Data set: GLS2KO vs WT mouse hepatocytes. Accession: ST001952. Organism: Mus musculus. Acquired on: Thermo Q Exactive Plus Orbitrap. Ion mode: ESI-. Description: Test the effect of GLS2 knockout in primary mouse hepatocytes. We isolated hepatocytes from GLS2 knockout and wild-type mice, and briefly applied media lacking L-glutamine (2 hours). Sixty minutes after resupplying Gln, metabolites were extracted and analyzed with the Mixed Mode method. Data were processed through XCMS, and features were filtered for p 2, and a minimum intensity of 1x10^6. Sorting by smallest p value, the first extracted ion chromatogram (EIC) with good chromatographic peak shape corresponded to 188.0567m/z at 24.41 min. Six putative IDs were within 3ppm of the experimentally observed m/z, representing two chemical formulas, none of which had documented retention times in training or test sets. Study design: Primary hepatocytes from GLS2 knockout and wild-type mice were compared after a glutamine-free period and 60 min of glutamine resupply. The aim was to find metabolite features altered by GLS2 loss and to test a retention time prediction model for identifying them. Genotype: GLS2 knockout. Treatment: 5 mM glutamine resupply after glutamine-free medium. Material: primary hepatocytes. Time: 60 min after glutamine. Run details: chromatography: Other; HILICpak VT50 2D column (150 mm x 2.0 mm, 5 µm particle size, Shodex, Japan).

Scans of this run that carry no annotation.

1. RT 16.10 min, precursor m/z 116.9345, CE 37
{"mz": [73.0295, 90.0100, 116.9349],
 "y": [716, 144, 999]}

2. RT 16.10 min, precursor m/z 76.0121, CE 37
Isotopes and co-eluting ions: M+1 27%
{"mz": [52.0229, 53.0771, 54.5847, 57.1858, 61.5565, 66.0203, 76.0123],
 "y": [96, 80, 82, 92, 89, 85, 999]}

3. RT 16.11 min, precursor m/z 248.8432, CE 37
{"mz": [98.9490, 112.9856, 126.9050, 248.8434],
 "y": [999, 57, 97, 195]}

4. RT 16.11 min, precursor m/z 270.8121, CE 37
{"mz": [126.9050, 153.9443, 270.8132],
 "y": [999, 12, 43]}

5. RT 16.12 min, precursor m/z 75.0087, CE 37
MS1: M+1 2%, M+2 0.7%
{"mz": [72.9931, 75.0088],
 "y": [73, 999]}

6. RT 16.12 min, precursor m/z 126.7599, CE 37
{"mz": [126.9050],
 "y": [999]}

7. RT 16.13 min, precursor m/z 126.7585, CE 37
{"mz": [126.9051],
 "y": [999]}

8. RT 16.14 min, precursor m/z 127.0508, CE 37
{"mz": [126.9050],
 "y": [999]}

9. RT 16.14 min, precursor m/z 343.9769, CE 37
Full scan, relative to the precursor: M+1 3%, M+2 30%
{"mz": [85.6414, 88.7386, 98.9491, 106.8255, 127.8916, 155.9637, 204.3579],
 "y": [79, 92, 999, 84, 91, 91, 97]}

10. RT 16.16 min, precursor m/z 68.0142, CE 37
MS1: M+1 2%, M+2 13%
{"mz": [50.0033, 51.4074, 58.8435, 65.9985, 68.0141],
 "y": [999, 26, 24, 36, 987]}

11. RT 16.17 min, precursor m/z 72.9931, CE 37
{"mz": [54.5267, 72.9931],
 "y": [193, 999]}

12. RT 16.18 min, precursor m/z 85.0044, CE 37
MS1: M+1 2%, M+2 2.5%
{"mz": [57.9933, 85.0044],
 "y": [77, 999]}

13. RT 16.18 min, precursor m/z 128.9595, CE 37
{"mz": [72.3539, 73.5735, 75.3847, 76.1309, 84.9122, 104.4629, 110.6940],
 "y": [999, 658, 650, 635, 639, 635, 615]}

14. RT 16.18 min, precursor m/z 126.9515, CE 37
{"mz": [126.9051],
 "y": [999]}

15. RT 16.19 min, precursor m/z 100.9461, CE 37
{"mz": [84.9512, 100.9461],
 "y": [45, 999]}

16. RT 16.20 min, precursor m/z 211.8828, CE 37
{"mz": [50.0642, 63.0914, 84.0266, 98.0032, 126.9051, 152.1888, 191.9241, 196.2386, 204.8201, 211.8820],
 "y": [22, 21, 24, 20, 999, 21, 21, 23, 22, 85]}

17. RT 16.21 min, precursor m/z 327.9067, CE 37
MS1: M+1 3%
{"mz": [126.9051],
 "y": [999]}

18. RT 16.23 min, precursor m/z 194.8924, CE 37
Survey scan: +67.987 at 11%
{"mz": [126.9051, 194.8927],
 "y": [999, 30]}

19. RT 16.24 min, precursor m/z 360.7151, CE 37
{"mz": [112.9961, 126.9050, 219.7782, 360.7140],
 "y": [70, 685, 70, 999]}

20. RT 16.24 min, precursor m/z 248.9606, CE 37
{"mz": [98.9490, 112.9856, 126.9049],
 "y": [999, 55, 107]}

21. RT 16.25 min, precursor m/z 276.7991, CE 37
{"mz": [126.9050, 276.7995],
 "y": [999, 852]}

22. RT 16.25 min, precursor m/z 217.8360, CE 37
{"mz": [72.9319, 120.1076, 126.9050, 217.8360],
 "y": [34, 38, 498, 999]}

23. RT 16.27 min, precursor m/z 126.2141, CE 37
{"mz": [51.4941, 66.1281, 66.3074, 71.5286, 75.5807, 86.3440, 126.2169],
 "y": [199, 196, 195, 999, 228, 220, 899]}

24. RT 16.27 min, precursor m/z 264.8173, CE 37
{"mz": [98.9490, 126.9048, 155.8417, 264.8163],
 "y": [999, 555, 43, 65]}

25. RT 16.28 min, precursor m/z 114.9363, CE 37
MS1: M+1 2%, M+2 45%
{"mz": [60.2387, 70.2775, 71.1858, 71.6307, 71.6343, 83.2966, 96.7013, 106.1905, 114.9363],
 "y": [23, 21, 20, 59, 28, 23, 21, 23, 999]}

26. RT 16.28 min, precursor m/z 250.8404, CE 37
{"mz": [70.7453, 72.3449, 84.4363, 100.9461, 126.9051, 154.6452, 250.8404],
 "y": [13, 27, 12, 999, 148, 12, 202]}

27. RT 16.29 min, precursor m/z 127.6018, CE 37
{"mz": [54.7505, 72.6906, 74.6402, 79.8409, 83.3886],
 "y": [854, 943, 999, 805, 851]}

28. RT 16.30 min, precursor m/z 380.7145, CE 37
{"mz": [126.9052, 380.7149],
 "y": [999, 133]}

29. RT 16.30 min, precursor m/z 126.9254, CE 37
{"mz": [126.9051, 127.0496],
 "y": [999, 8]}

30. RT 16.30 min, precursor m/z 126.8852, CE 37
{"mz": [126.9051, 127.0514],
 "y": [999, 9]}

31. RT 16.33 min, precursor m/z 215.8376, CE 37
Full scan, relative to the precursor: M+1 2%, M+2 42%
{"mz": [107.0423, 126.9050, 156.0179, 215.8378],
 "y": [15, 549, 18, 999]}

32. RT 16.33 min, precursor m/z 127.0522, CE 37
{"mz": [126.9051],
 "y": [999]}

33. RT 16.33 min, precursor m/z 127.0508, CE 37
{"mz": [126.9049, 127.0514],
 "y": [999, 6]}

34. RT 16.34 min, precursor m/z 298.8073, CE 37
{"mz": [56.2758, 64.3939, 64.6949, 67.2399, 73.4338, 89.0766, 126.9052, 129.2503, 130.3033, 226.6865],
 "y": [166, 148, 157, 150, 168, 148, 999, 161, 150, 159]}

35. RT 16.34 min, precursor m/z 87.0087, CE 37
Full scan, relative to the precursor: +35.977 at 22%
{"mz": [52.5639, 57.3843, 62.6989],
 "y": [974, 986, 999]}

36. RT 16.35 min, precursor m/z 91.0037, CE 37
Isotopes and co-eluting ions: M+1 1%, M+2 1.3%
{"mz": [60.2336, 72.7623, 88.5755],
 "y": [999, 946, 789]}

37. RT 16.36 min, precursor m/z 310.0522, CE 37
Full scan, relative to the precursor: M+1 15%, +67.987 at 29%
{"mz": [102.0561, 126.9052, 170.0436, 174.0771],
 "y": [201, 999, 91, 100]}

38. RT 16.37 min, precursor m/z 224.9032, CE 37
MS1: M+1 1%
{"mz": [126.9051, 199.9226, 224.9037],
 "y": [999, 11, 60]}

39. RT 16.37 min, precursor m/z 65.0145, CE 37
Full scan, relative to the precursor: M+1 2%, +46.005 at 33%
{"mz": [64.0066, 65.0145],
 "y": [61, 999]}

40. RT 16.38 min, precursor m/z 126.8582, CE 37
{"mz": [126.9051],
 "y": [999]}

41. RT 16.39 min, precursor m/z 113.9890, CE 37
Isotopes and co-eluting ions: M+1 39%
{"mz": [56.3445, 59.6854, 59.9282],
 "y": [913, 942, 999]}

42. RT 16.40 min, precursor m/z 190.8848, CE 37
{"mz": [162.1336, 174.8900, 177.1535, 190.8850],
 "y": [20, 394, 19, 999]}

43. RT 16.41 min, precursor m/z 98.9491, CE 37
{"mz": [82.9543, 98.9492],
 "y": [44, 999]}

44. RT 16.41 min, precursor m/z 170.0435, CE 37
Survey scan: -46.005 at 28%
{"mz": [67.9138, 73.8828, 80.9632, 92.1110, 102.0561, 126.0092, 126.0921, 148.9123, 167.1342],
 "y": [44, 36, 57, 40, 999, 41, 47, 45, 38]}

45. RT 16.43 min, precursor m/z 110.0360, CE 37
{"mz": [58.0565, 64.9897, 72.6904, 84.2367],
 "y": [712, 635, 999, 714]}

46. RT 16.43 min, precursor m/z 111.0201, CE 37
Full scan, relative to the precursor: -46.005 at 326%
{"mz": [51.5486, 72.4895, 72.9450, 107.8259, 111.0202],
 "y": [410, 875, 397, 404, 999]}

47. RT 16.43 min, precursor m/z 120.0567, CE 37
{"mz": [67.1233, 69.5743, 120.0569],
 "y": [46, 40, 999]}

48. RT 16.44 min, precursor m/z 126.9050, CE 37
{"mz": [126.9051],
 "y": [999]}

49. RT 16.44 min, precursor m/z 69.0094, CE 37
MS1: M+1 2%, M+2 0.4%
{"mz": [51.0068, 55.4775, 61.2048, 69.0095],
 "y": [37, 31, 30, 999]}

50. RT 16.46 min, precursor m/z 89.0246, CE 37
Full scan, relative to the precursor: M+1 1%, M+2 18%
{"mz": [53.7203, 67.7522, 70.9852, 75.8361, 89.0245],
 "y": [81, 90, 520, 82, 999]}

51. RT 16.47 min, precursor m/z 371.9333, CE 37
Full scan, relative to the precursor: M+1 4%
{"mz": [71.1090, 126.9051],
 "y": [29, 999]}

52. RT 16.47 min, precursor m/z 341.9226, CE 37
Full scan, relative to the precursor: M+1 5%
{"mz": [56.8271, 70.5643, 71.8174, 84.4623, 99.6553, 105.5312, 107.5969, 126.9051, 185.3133, 204.3880],
 "y": [49, 50, 107, 53, 56, 65, 50, 999, 51, 53]}

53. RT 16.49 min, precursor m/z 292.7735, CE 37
{"mz": [50.4411, 51.7509, 72.1084, 82.0285, 90.6081, 113.2538, 126.9050, 155.5994, 292.7737],
 "y": [18, 13, 25, 15, 19, 14, 999, 14, 328]}

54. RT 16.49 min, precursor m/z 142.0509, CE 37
{"mz": [64.1612, 65.8477, 69.6403, 74.6408],
 "y": [982, 948, 986, 999]}

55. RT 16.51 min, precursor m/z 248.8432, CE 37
{"mz": [98.9490, 112.9857, 126.9052, 248.8431],
 "y": [999, 92, 116, 161]}

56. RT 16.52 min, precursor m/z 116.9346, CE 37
{"mz": [73.0294, 73.9463, 90.0101, 116.9349],
 "y": [563, 76, 100, 999]}

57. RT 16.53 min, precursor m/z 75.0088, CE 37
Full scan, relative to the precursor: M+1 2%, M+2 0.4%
{"mz": [72.9931, 75.0088],
 "y": [75, 999]}

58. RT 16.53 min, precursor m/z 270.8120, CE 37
{"mz": [50.6998, 51.7359, 69.3421, 73.3723, 83.0691, 88.5009, 94.2636, 96.8395, 109.6945, 126.9050],
 "y": [23, 22, 25, 22, 22, 24, 23, 22, 26, 999]}

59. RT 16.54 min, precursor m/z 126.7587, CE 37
{"mz": [126.9051],
 "y": [999]}

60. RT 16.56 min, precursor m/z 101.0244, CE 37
{"mz": [84.9512],
 "y": [999]}

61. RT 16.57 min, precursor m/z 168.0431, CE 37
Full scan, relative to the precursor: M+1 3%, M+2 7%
{"mz": [78.9591, 168.0435],
 "y": [999, 44]}

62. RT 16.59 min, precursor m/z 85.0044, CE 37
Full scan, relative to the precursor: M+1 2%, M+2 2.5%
{"mz": [57.9932, 72.5744, 85.0044],
 "y": [67, 18, 999]}

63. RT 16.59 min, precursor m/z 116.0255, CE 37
{"mz": [85.6483, 89.0144, 116.0256],
 "y": [71, 999, 967]}

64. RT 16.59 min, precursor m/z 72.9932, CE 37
{"mz": [62.5490, 72.9932],
 "y": [265, 999]}

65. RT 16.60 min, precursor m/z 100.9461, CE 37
{"mz": [84.9513, 100.9461],
 "y": [40, 999]}

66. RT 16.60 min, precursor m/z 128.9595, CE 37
{"mz": [53.6757, 58.0821, 58.8851, 72.6644],
 "y": [573, 650, 608, 999]}

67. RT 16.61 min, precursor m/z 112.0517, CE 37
{"mz": [50.3316, 71.3257, 95.4137, 112.0517],
 "y": [130, 137, 124, 999]}

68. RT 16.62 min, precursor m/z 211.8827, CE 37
{"mz": [105.9697, 126.9051, 177.0084, 193.8649, 194.9678, 211.8832],
 "y": [20, 999, 23, 20, 22, 95]}

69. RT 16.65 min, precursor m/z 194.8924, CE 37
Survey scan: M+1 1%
{"mz": [126.9050, 194.8926],
 "y": [999, 35]}

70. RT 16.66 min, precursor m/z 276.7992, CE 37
{"mz": [126.9051, 276.7995],
 "y": [999, 889]}

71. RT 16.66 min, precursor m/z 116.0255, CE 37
{"mz": [50.7458, 55.9575, 71.6460, 73.0297, 90.0098, 91.7270],
 "y": [108, 110, 471, 999, 272, 128]}

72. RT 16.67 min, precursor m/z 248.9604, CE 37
{"mz": [91.8820, 98.9491, 112.9856, 126.9051],
 "y": [15, 999, 174, 90]}

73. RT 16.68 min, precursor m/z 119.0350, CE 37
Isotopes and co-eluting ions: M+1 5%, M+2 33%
{"mz": [59.9762, 72.9931, 75.0089, 76.0840, 119.0360],
 "y": [135, 316, 221, 141, 999]}

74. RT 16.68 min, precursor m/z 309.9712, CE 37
{"mz": [102.0562, 105.9323, 126.9052, 150.0771, 170.0439, 174.0777, 259.9950],
 "y": [160, 23, 999, 26, 47, 33, 25]}

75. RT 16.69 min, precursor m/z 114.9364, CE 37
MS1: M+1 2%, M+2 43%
{"mz": [57.9271, 71.9208, 71.9242, 114.9362],
 "y": [26, 31, 51, 999]}

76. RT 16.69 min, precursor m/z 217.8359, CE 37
{"mz": [71.0282, 71.0323, 72.0560, 126.9050, 217.8355],
 "y": [126, 179, 51, 741, 999]}

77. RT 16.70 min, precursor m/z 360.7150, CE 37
{"mz": [126.9050, 174.9412, 284.8198, 360.7158],
 "y": [799, 63, 64, 999]}

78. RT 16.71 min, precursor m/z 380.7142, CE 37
{"mz": [126.9050, 380.7141],
 "y": [999, 125]}

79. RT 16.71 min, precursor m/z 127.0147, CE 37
{"mz": [126.9049, 127.0494],
 "y": [999, 10]}

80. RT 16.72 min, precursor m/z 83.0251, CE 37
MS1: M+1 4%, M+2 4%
{"mz": [59.4561, 61.3495, 69.9269, 72.7563, 83.0251],
 "y": [18, 18, 22, 26, 999]}

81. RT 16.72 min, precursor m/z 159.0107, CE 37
{"mz": [73.0406, 76.9968, 101.0049, 132.0314, 159.0103],
 "y": [57, 44, 477, 60, 999]}

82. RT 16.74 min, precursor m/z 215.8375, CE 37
{"mz": [50.4405, 53.3547, 72.5756, 86.3600, 126.9051, 157.5423, 167.0331, 215.8379],
 "y": [19, 16, 23, 15, 552, 19, 17, 999]}

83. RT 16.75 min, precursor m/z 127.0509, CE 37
{"mz": [126.9051, 127.0486],
 "y": [999, 6]}

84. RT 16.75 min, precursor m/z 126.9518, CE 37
{"mz": [126.9051, 127.0493],
 "y": [999, 8]}

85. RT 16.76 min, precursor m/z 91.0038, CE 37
{"mz": [57.8142, 58.0982, 71.9072, 73.4297, 85.7528],
 "y": [664, 732, 670, 999, 727]}

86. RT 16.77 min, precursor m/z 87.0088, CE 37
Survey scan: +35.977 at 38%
{"mz": [52.5525, 52.5977, 66.8612, 71.3151, 71.3190],
 "y": [403, 370, 400, 899, 999]}

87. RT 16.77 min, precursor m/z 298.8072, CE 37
{"mz": [51.4717, 52.1723, 66.7899, 67.7818, 91.3037, 94.2053, 126.9053, 148.6905, 152.6518, 199.1768],
 "y": [181, 194, 180, 206, 182, 200, 999, 188, 179, 166]}

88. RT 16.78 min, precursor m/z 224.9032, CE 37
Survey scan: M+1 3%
{"mz": [126.9050, 224.9037],
 "y": [999, 32]}

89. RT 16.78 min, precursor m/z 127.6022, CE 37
{"mz": [88.9500, 112.0306],
 "y": [921, 999]}

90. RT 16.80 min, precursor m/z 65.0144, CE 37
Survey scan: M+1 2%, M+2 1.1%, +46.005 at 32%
{"mz": [64.0067, 65.0145],
 "y": [75, 999]}

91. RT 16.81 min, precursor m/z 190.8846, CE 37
{"mz": [53.8154, 56.2443, 65.3428, 72.3584, 122.9848, 174.8900, 190.8848],
 "y": [21, 20, 22, 36, 26, 329, 999]}

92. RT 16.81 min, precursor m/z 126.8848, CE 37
{"mz": [126.9050, 127.0513],
 "y": [999, 7]}

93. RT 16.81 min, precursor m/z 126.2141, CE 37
{"mz": [81.0044, 91.9703, 112.8549],
 "y": [986, 939, 999]}

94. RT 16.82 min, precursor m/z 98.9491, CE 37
{"mz": [82.9542, 98.9491],
 "y": [44, 999]}

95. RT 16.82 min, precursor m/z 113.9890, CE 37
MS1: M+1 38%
{"mz": [51.3738, 73.0423],
 "y": [665, 999]}

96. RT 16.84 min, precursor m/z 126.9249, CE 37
{"mz": [126.9051, 127.0490],
 "y": [999, 9]}

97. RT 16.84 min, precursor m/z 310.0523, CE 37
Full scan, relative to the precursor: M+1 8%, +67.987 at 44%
{"mz": [90.8885, 102.0560, 126.9053, 170.0435, 174.0771],
 "y": [43, 270, 999, 265, 189]}

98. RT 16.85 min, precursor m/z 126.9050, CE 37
{"mz": [126.9051],
 "y": [999]}

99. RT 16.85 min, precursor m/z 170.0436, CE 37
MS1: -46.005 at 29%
{"mz": [57.6357, 65.8436, 67.9753, 72.7132, 75.1269, 75.4107, 102.0562, 105.4817, 138.7078, 141.8034],
 "y": [41, 44, 45, 75, 40, 40, 999, 44, 44, 47]}

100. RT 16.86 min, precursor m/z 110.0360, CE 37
{"mz": [58.0297, 61.3223, 70.7679, 71.1562, 84.0045, 88.4926],
 "y": [999, 813, 940, 902, 890, 853]}
